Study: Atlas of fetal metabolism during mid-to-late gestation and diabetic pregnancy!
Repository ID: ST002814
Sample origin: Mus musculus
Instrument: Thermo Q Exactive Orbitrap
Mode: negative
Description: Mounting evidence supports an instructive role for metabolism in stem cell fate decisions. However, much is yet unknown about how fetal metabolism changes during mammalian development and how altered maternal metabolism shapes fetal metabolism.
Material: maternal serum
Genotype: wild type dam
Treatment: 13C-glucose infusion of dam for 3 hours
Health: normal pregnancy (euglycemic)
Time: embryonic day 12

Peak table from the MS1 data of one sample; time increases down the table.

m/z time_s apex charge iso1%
372.1029 272 4.4e4 - -
174.0756 272 4.3e4 - -
226.1070 272 4.3e4 - -
431.2009 272 3.9e4 - -
142.0855 272 3.9e4 - -
393.0701 272 3.8e4 - -
267.0498 272 3.4e4 - -
199.0903 272 3.3e4 - -
144.0438 272 3.3e4 - -
282.0969 272 3.2e4 - -
374.0244 272 3.0e4 - -
226.0737 272 2.8e4 - -
137.0258 272 2.7e4 - -
131.0826 272 2.7e4 - -
122.0706 272 2.7e4 - -
467.2215 272 2.5e4 - -
113.0339 272 2.5e4 - -
177.0323 272 2.2e4 - -
196.0711 275 4.4e5 1 10
160.0962 275 2.9e5 1 9
202.1069 275 2.7e5 - -
158.1169 275 2.3e5 1 11
348.0894 275 1.3e5 1 17
197.0205 275 1.0e5 - -
322.1126 275 1.0e5 - -
130.0691 275 1.0e5 - -
363.1756 275 1.0e5 - -
144.9737 275 9.5e4 - -
301.9989 275 8.2e4 - -
217.0814 275 8.0e4 - -
184.0598 275 7.6e4 - -
118.0493 275 7.3e4 - -
130.0806 275 6.9e4 - -
193.0405 275 6.5e4 - -
220.0914 275 4.7e4 - -
286.0894 275 4.6e4 - -
142.9944 275 4.2e4 - -
94.9689 275 3.5e4 - -
154.0604 275 3.5e4 - -
153.9964 275 3.2e4 - -
310.1282 275 3.1e4 - -
220.0810 275 3.1e4 - -
95.0034 275 3.0e4 - -
151.0054 275 2.9e4 - -
99.0046 275 2.7e4 - -
319.0256 275 2.5e4 - -
99.0071 275 2.4e4 - -
210.0791 275 2.3e4 - -
119.0333 278 4.5e5 - -
264.1076 278 2.4e5 1 13
149.0437 278 8.7e4 - -
130.1259 278 8.4e4 - -
200.1024 278 5.0e4 - -
291.0392 278 4.1e4 - -
184.0964 278 4.1e4 - -
220.1177 278 4.0e4 - -
90.0296 278 3.6e4 - -
339.1212 278 2.3e4 - -
306.0564 282 1.6e5 - -
256.0661 282 1.4e5 - -
308.0718 282 6.6e4 - -
201.1116 282 6.0e4 - -
150.0154 282 4.9e4 - -
131.0436 282 4.2e4 - -
334.0430 282 4.1e4 - -
130.0816 282 4.0e4 - -
219.0881 282 2.9e4 - -
148.0057 282 2.9e4 - -
584.3010 282 2.6e4 - -
130.0651 282 2.5e4 - -
160.9477 282 2.5e4 - -
182.9444 282 2.4e4 - -
166.0307 282 2.3e4 - -
181.0350 282 2.0e4 - -
193.1063 282 1.7e4 - -
182.8967 285 8.9e4 - -
342.1211 285 8.8e4 1 17
116.9578 285 5.8e4 - -
130.0909 285 4.3e4 - -
213.0113 285 4.0e4 - -
130.1056 285 3.1e4 - -
94.9909 285 2.9e4 - -
134.9714 285 2.0e4 - -
141.0177 285 1.8e4 - -
241.1067 285 1.6e4 - -
123.9870 288 4.0e4 - -
259.0670 288 2.6e4 - -
381.1866 288 2.4e4 - -
313.1052 288 2.3e4 - -
128.0700 288 2.3e4 - -
145.9690 288 2.1e4 - -
184.9678 288 1.7e4 - -
282.2505 288 1.7e4 - -
152.0699 288 1.7e4 - -
155.0081 291 5.5e5 - -
273.0751 291 2.0e5 - -
156.0114 291 1.6e5 - -
179.0656 291 1.1e5 - -
310.0952 291 9.7e4 - -
300.1186 291 9.1e4 - -
281.0975 291 6.3e4 - -
157.0149 291 5.9e4 - -
283.1320 291 5.3e4 - -
101.9792 291 5.2e4 - -
251.0305 291 4.3e4 - -
311.0986 291 3.6e4 - -
328.0980 291 3.6e4 - -
312.1019 291 3.1e4 - -
158.0182 291 3.1e4 - -
236.0512 291 3.1e4 - -
373.0903 291 3.0e4 - -
379.1107 291 3.0e4 - -
212.0583 291 2.7e4 - -
166.0601 291 2.3e4 - -
113.0250 291 2.0e4 - -
341.1181 291 1.8e4 - -
357.9361 291 1.6e4 - -
173.0551 294 1.8e5 - -
250.0667 294 1.7e5 1 25
233.0198 294 6.8e4 - -
444.1965 294 4.7e4 - -
148.0225 294 4.3e4 - -
134.0805 294 4.2e4 - -
182.9492 294 2.6e4 - -
147.9938 294 2.1e4 - -
248.0705 294 1.8e4 - -
138.9859 294 1.8e4 - -
275.9337 294 1.6e4 - -
94.9821 294 1.5e4 - -
72.9681 294 1.3e4 - -
317.0990 297 1.0e5 - -
188.0347 297 8.9e4 - -
267.0722 297 8.8e4 - -
190.0809 297 4.6e4 - -
100.0387 297 3.5e4 - -
242.0504 297 3.5e4 - -
232.0245 297 3.5e4 - -
244.0305 297 3.1e4 - -
265.1217 297 2.8e4 - -
339.9254 297 2.7e4 - -
131.0082 297 2.5e4 - -
127.0495 297 2.4e4 - -
191.0842 297 1.9e4 - -
197.9562 297 1.9e4 - -
272.0174 297 1.7e4 - -
155.1061 297 1.6e4 - -
236.1723 297 1.4e4 - -
235.9522 300 3.3e5 - -
144.0285 300 1.9e5 1 13
126.0180 300 8.3e4 - -
322.0074 300 7.1e4 - -
406.1964 300 5.2e4 - -
153.0289 300 4.9e4 - -
284.1432 300 4.2e4 - -
148.0900 300 3.6e4 - -
266.0619 300 3.6e4 - -
236.9518 300 3.2e4 - -
218.0445 300 3.0e4 - -
209.0399 300 2.8e4 - -
148.0629 300 2.7e4 - -
313.9295 300 2.4e4 - -
132.0285 300 2.3e4 - -
237.9491 300 1.9e4 - -
347.1384 300 1.8e4 - -
355.1856 300 1.7e4 - -
306.0751 300 1.5e4 - -
269.0403 300 1.5e4 - -
225.0631 304 3.8e5 1 13
320.1599 304 3.7e5 1 18
288.0588 304 1.2e5 - -
182.9559 304 9.3e4 - -
524.2486 304 7.0e4 - -
241.0371 304 6.7e4 - -
265.0558 304 6.4e4 - -
203.0658 304 5.3e4 - -
377.0460 304 4.8e4 - -
342.1419 304 4.2e4 - -
278.1232 304 4.2e4 - -
203.0731 304 3.2e4 - -
374.1139 304 3.0e4 - -
279.0932 304 3.0e4 - -
392.1244 304 2.9e4 - -
148.0373 304 2.4e4 - -
134.0264 304 1.8e4 - -
279.1265 304 1.7e4 - -
287.0635 304 1.7e4 - -
220.9348 304 1.6e4 - -
182.0112 304 1.6e4 - -
86.0231 304 1.4e4 - -
414.1685 307 2.5e5 1 19
189.0388 307 2.4e5 1 10
429.1521 307 1.3e5 1 22
407.1705 307 7.6e4 - -
283.0769 307 6.7e4 - -
216.0975 307 6.6e4 - -
89.0010 307 5.6e4 - -
116.0488 307 5.0e4 - -
176.0006 307 3.7e4 - -
137.0227 307 3.0e4 - -
142.0644 307 3.0e4 - -
